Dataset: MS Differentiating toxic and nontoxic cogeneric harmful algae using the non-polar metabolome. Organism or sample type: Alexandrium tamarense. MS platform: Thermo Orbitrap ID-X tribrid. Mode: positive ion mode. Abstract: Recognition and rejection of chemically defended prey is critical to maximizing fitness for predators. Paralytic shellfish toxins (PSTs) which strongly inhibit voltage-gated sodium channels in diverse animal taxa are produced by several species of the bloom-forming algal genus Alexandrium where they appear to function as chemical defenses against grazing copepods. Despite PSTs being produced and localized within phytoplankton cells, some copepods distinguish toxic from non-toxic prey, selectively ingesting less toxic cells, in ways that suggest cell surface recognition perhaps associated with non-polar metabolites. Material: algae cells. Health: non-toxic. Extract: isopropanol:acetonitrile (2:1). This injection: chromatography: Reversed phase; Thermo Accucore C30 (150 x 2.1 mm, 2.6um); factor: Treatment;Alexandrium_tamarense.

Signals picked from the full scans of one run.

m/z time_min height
701.246 2.11 5.5e6
468.389 2.12 2.9e6
856.557 2.15 8.2e6
653.345 2.16 1.6e7
640.442 2.16 8.1e6
425.266 2.16 7.0e6
648.390 2.17 7.0e7
553.331 2.17 6.0e7
676.421 2.17 3.8e7
613.353 2.17 3.4e7
631.363 2.17 1.5e7
718.468 2.17 1.3e7
732.484 2.17 7.9e6
1278.745 2.17 7.1e6
420.311 2.17 5.1e6
744.505 2.17 4.9e6
854.493 2.17 2.5e7
654.332 2.17 1.5e7
724.410 2.17 7.0e6
738.426 2.17 4.8e6
637.306 2.17 2.9e6
682.363 2.18 6.7e6
656.452 2.19 6.4e6
980.558 2.19 3.7e6
609.198 2.20 3.2e6
516.389 2.21 3.0e6
642.437 2.22 6.9e7
774.552 2.25 9.7e6
772.521 2.25 5.8e6
882.609 2.25 5.7e6
794.503 2.25 3.3e6
554.176 2.26 4.3e6
884.588 2.27 2.1e7
892.555 2.27 4.9e6
870.573 2.28 7.0e7
388.394 2.28 3.1e6
532.421 2.29 3.0e6
772.536 2.31 6.2e6
805.450 2.31 4.5e6
518.405 2.32 2.2e7
427.303 2.32 4.7e6
540.387 2.32 3.6e6
405.213 2.33 8.2e6
313.321 2.35 1.0e7
910.640 2.36 8.5e6
912.620 2.37 2.4e7
901.580 2.37 2.1e7
381.420 2.37 1.5e7
924.656 2.37 1.1e7
540.447 2.37 3.4e6
896.625 2.38 2.0e7
496.421 2.38 3.8e6
896.589 2.39 3.5e6
898.604 2.40 1.4e8
691.529 2.40 2.9e7
709.540 2.40 1.8e7
686.574 2.40 1.1e7
690.533 2.40 7.1e6
353.266 2.40 5.7e6
832.594 2.40 4.3e6
708.544 2.40 4.2e6
685.578 2.40 3.5e6
815.527 2.40 3.5e6
704.585 2.41 1.0e7
920.586 2.41 5.6e6
713.511 2.41 4.7e6
712.430 2.41 2.9e6
800.552 2.42 2.2e7
583.415 2.43 1.7e7
822.534 2.43 1.4e7
408.308 2.44 8.7e6
643.436 2.44 6.2e6
625.425 2.44 3.9e6
228.196 2.44 3.1e6
932.601 2.45 5.4e6
937.557 2.46 5.5e6
764.487 2.51 4.7e6
888.599 2.51 3.6e6
431.384 2.51 6.1e6
728.510 2.54 4.5e6
939.573 2.55 6.6e6
764.510 2.55 5.4e6
926.636 2.58 3.9e6
951.507 2.59 1.7e7
946.552 2.60 1.1e8
409.452 2.60 9.6e6
776.462 2.60 3.9e6
428.457 2.63 1.3e7
442.473 2.63 5.9e6
341.353 2.63 1.2e8
681.698 2.63 2.6e7
731.630 2.63 6.6e6
992.682 2.63 4.8e6
843.558 2.63 4.1e6
363.335 2.63 3.4e6
936.569 2.64 3.3e6
703.680 2.64 2.9e6
948.569 2.66 5.1e8
728.510 2.66 8.4e6
955.529 2.66 5.7e6
990.703 2.66 4.1e6
1879.102 2.67 1.6e7
976.599 2.67 3.2e6
953.523 2.69 3.4e7
778.477 2.69 6.0e6
788.567 2.69 3.1e6
628.478 2.71 4.7e6
792.541 2.72 1.2e7
832.572 2.72 9.2e6
583.415 2.72 5.8e6
978.666 2.73 4.4e7
371.316 2.73 1.4e7
391.284 2.73 1.0e7
730.526 2.73 7.9e6
413.266 2.73 3.1e6
792.518 2.74 1.2e7
638.337 2.74 1.0e7
747.592 2.74 8.7e6
760.647 2.74 5.9e6
742.637 2.74 5.7e6
765.603 2.74 4.8e6
643.293 2.74 4.6e6
381.298 2.74 4.0e6
708.416 2.74 3.5e6
621.311 2.74 3.4e6
772.500 2.75 5.8e6
832.593 2.76 1.2e7
784.500 2.78 7.7e8
1550.966 2.78 4.1e7
605.420 2.78 8.4e6
974.584 2.79 1.5e7
814.583 2.79 9.6e6
331.227 2.79 5.4e6
789.454 2.80 5.6e7
812.531 2.80 1.7e7
816.599 2.80 1.4e7
756.541 2.81 1.5e7
1555.921 2.81 7.5e6
794.556 2.81 3.9e6
834.588 2.82 1.3e7
806.557 2.82 6.8e6
818.556 2.85 6.0e7
774.516 2.85 6.2e6
786.515 2.87 6.8e8
607.436 2.87 8.3e6
976.599 2.88 1.5e8
1554.997 2.88 3.4e7
1745.081 2.88 1.3e7
718.526 2.88 5.8e6
333.242 2.88 5.0e6
1559.952 2.89 1.3e7
791.470 2.90 3.5e7
814.547 2.90 1.8e7
437.483 2.91 4.5e6
981.555 2.91 3.5e6
860.604 2.93 2.0e7
820.572 2.94 6.3e7
952.599 2.94 3.6e6
854.635 2.94 3.0e6
369.384 2.97 4.9e7
456.489 2.97 1.5e7
737.761 2.97 1.2e7
470.504 2.97 8.2e6
716.567 2.97 3.4e7
760.572 2.97 3.2e6
836.603 2.98 1.6e7
788.531 2.98 6.7e6
817.486 3.00 2.4e7
1611.984 3.00 3.0e6
812.531 3.01 2.1e8
840.562 3.01 1.4e7
816.598 3.01 8.8e6
752.567 3.01 8.8e6
770.557 3.01 8.2e6
1607.028 3.01 5.0e6
956.555 3.02 2.1e7
856.524 3.02 1.7e7
801.553 3.02 5.3e6
886.619 3.05 6.3e8
802.583 3.05 5.4e6
684.541 3.05 3.2e6
758.557 3.08 4.5e6
846.588 3.08 5.3e7
788.531 3.09 5.0e6
338.342 3.09 3.7e6
724.534 3.10 3.7e6
702.552 3.11 1.2e8
786.588 3.12 5.9e8
814.546 3.12 1.8e8
746.557 3.12 1.1e7
1611.059 3.12 5.6e6
1616.015 3.12 3.0e6
819.502 3.13 3.3e7
842.578 3.13 7.7e6
622.525 3.14 3.4e6
822.588 3.15 7.3e7
832.524 3.16 3.9e6
622.447 3.18 1.1e8
782.509 3.18 3.0e7
722.557 3.18 2.1e7
650.478 3.19 1.5e7
627.402 3.19 1.1e7
888.635 3.19 4.8e6
906.538 3.19 3.5e6
795.502 3.19 9.0e6
790.547 3.21 4.4e7
894.585 3.23 7.8e6
872.604 3.24 1.7e9
1744.200 3.24 2.1e7
856.558 3.24 6.8e6
904.599 3.26 3.6e6
788.604 3.26 2.9e6
1644.169 3.28 1.8e7
772.573 3.30 1.9e9
840.562 3.30 8.8e6
1544.138 3.30 3.7e7
1425.007 3.30 3.6e6
1566.120 3.30 3.3e6
670.468 3.31 6.4e6
624.462 3.32 6.0e7
672.541 3.32 7.5e6
794.554 3.33 1.3e7
602.499 3.34 4.4e6
740.531 3.34 3.3e6
800.603 3.35 9.2e6
834.540 3.35 3.2e6
629.418 3.36 3.0e6
798.588 3.37 6.5e6
903.667 3.37 4.7e6
806.541 3.39 2.9e7
874.619 3.39 1.1e7
744.599 3.40 3.9e7
397.415 3.41 1.4e8
793.823 3.41 6.0e7
534.473 3.41 7.3e6
788.604 3.41 4.8e6
484.520 3.42 4.9e7
498.536 3.42 3.1e7
419.397 3.42 4.3e6
815.805 3.42 4.3e6
442.473 3.42 3.3e6
799.620 3.46 6.0e6
774.588 3.47 2.2e7
626.478 3.48 2.0e7
824.604 3.48 1.8e7
764.604 3.48 4.6e6
760.573 3.48 4.1e6
866.578 3.48 3.1e6
650.478 3.50 2.7e7
678.509 3.50 3.3e6
784.524 3.51 1.5e8
1585.068 3.51 4.5e6
1551.015 3.51 3.4e6
602.499 3.53 6.4e7
830.614 3.53 3.1e7
952.687 3.53 3.1e6
786.588 3.54 6.5e7
810.541 3.56 3.9e6
814.619 3.59 1.2e9
730.583 3.59 1.3e8
626.478 3.62 1.8e7
900.560 3.62 8.8e6
631.433 3.62 3.2e6
742.547 3.63 2.5e7
774.588 3.63 1.7e7
840.635 3.63 3.5e6
747.502 3.64 9.2e6
752.567 3.64 2.8e7
774.549 3.64 4.1e6
531.408 3.64 3.6e6
867.594 3.64 3.1e6
714.588 3.65 8.3e6
657.449 3.66 3.5e6
652.494 3.67 1.3e7
750.588 3.69 2.4e7
676.494 3.72 9.8e7
704.525 3.72 1.8e7
681.449 3.72 1.6e7
1144.699 3.73 4.7e6
816.634 3.76 1.2e7
633.449 3.78 5.4e6
628.494 3.79 2.4e7
822.585 3.80 1.0e7
1070.683 3.80 3.6e6
1600.200 3.84 8.6e7
800.604 3.85 2.6e9
700.572 3.88 1.7e7
809.588 3.89 3.6e7
823.589 3.90 6.2e6
678.509 3.91 1.0e8
826.619 3.91 1.5e7
698.499 3.91 4.7e6
573.488 3.91 3.9e6
762.528 3.92 2.5e7
683.465 3.92 4.9e6
706.541 3.94 6.7e6
834.572 3.96 8.3e7
952.666 3.97 1.2e7
982.646 3.97 5.5e6
839.528 3.97 5.3e6
752.567 3.98 3.3e6
512.551 4.00 2.9e7
526.567 4.00 1.8e7
786.588 4.00 3.1e6
470.504 4.00 3.1e6
425.447 4.01 8.6e7
849.886 4.01 2.4e7
654.509 4.01 3.3e6
628.494 4.03 5.1e6
583.433 4.03 3.6e6
802.618 4.04 5.2e7
578.478 4.04 9.2e6
823.604 4.05 4.6e7
744.562 4.05 4.6e6
908.631 4.06 5.7e6
812.555 4.10 5.9e6
709.480 4.12 7.3e6
704.525 4.13 3.4e7
732.556 4.14 5.8e6
630.509 4.16 5.1e6
795.573 4.17 1.2e7
842.650 4.21 4.8e7
425.447 4.21 3.5e6
758.614 4.22 8.2e6
766.583 4.22 3.7e6
742.619 4.26 1.5e7
604.494 4.27 3.4e6
680.525 4.28 1.0e8
770.578 4.28 2.1e7
685.480 4.28 1.6e7
708.556 4.29 1.6e7
775.533 4.29 6.2e6
689.550 4.33 4.1e6
672.523 4.33 2.9e6
758.572 4.39 3.4e7
757.552 4.39 3.6e6
730.541 4.40 2.9e8
735.495 4.40 2.5e7
580.494 4.44 2.3e7
590.514 4.46 3.3e7
585.449 4.46 9.3e6
766.559 4.46 3.0e6
820.593 4.47 1.6e7
792.575 4.48 3.9e7
572.504 4.48 1.2e7
825.549 4.48 5.7e6
603.535 4.48 4.2e6
775.549 4.48 3.5e6
612.496 4.49 5.5e6
800.604 4.49 4.8e6
797.530 4.49 3.1e6
609.449 4.52 3.4e6
828.634 4.54 2.3e8
635.464 4.54 3.5e7
604.494 4.54 1.1e7
1247.940 4.54 5.3e6
630.509 4.55 1.6e8
728.604 4.55 5.5e7
613.483 4.55 5.3e6
285.242 4.55 3.5e6
850.617 4.55 3.3e6
720.562 4.55 3.2e6
658.540 4.56 8.5e6
424.451 4.57 3.2e6
746.578 4.60 1.3e7
751.533 4.61 4.6e6
656.525 4.62 4.2e6
732.556 4.68 7.6e6
604.530 4.71 2.5e7
586.519 4.71 1.0e7
626.512 4.71 6.4e6
535.433 4.72 3.5e6
1054.653 4.73 9.7e6
540.583 4.78 2.8e7
554.598 4.78 1.8e7
905.949 4.78 7.6e6
498.536 4.78 3.4e6
453.478 4.79 5.5e7
682.541 4.79 2.2e7
687.496 4.79 5.7e6
806.591 4.79 4.1e6
772.594 4.79 3.8e6
920.698 4.80 2.4e7
606.509 4.80 9.2e6
611.465 4.80 4.3e6
710.572 4.80 3.0e6
1115.925 4.81 5.3e6
708.512 4.83 4.9e7
736.543 4.83 4.5e6
479.494 4.83 3.6e6
750.559 4.84 1.2e8
764.574 4.84 1.1e8
778.590 4.84 8.2e6
1413.005 4.85 4.3e7
1427.021 4.85 2.5e7
1370.958 4.85 2.4e7
1342.927 4.85 2.3e7
632.525 4.85 3.2e6
680.480 4.86 8.2e7
663.454 4.86 4.8e7
